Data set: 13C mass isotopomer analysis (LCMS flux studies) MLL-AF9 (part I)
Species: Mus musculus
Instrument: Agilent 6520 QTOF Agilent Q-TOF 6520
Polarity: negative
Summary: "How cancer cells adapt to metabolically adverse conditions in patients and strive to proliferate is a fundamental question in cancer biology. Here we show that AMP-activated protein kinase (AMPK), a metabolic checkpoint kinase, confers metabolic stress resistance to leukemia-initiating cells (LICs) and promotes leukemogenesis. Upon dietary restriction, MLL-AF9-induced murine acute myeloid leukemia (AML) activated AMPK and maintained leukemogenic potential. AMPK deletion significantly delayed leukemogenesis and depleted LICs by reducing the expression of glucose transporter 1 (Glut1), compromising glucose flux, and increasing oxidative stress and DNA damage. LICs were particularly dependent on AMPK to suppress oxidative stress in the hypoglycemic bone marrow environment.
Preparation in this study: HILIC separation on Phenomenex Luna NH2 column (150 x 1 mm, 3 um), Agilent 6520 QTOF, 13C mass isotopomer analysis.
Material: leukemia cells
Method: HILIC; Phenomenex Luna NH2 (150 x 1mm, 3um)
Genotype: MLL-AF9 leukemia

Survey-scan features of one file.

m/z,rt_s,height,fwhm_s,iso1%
768.531,1653,1.2e3,18,-
623.099,1654,2.4e3,14,47
601.113,1654,2.0e3,8,-
663.458,1654,1.9e3,31,-
791.164,1654,1.9e3,17,-
260.917,1654,1.6e3,43,-
458.231,1654,1.5e3,14,-
645.448,1655,4.1e3,56,-
419.083,1655,4.0e3,41,-
345.085,1655,3.9e3,149,-
713.061,1655,3.6e3,11,-
271.156,1655,3.3e3,91,-
658.097,1655,3.0e3,17,-
257.924,1655,2.8e3,101,-
609.055,1655,2.7e3,19,-
533.044,1655,1.3e3,12,-
599.105,1656,5.2e3,21,45
617.119,1656,4.1e3,17,54
619.432,1656,3.8e3,50,47
715.066,1656,3.5e3,9,-
621.113,1656,3.1e3,8,54
619.129,1656,2.9e3,25,-
480.103,1656,2.6e3,14,-
481.099,1656,1.7e3,11,-
695.460,1656,1.6e3,42,-
332.915,1656,1.6e3,100,-
405.030,1656,1.5e3,19,-
273.153,1656,1.3e3,27,-
129.091,1656,1.2e3,201,-
259.920,1657,2.1e3,73,-
347.084,1657,1.4e3,16,-
236.173,1657,1.3e3,13,-
714.061,1658,2.6e3,10,-
763.523,1658,2.3e3,31,-
489.274,1658,1.4e3,18,-
276.931,1658,1.4e3,14,-
312.170,1658,1.4e3,83,-
195.031,1658,1.3e3,29,-
836.542,1659,6.0e3,40,-
401.048,1659,3.6e3,118,25
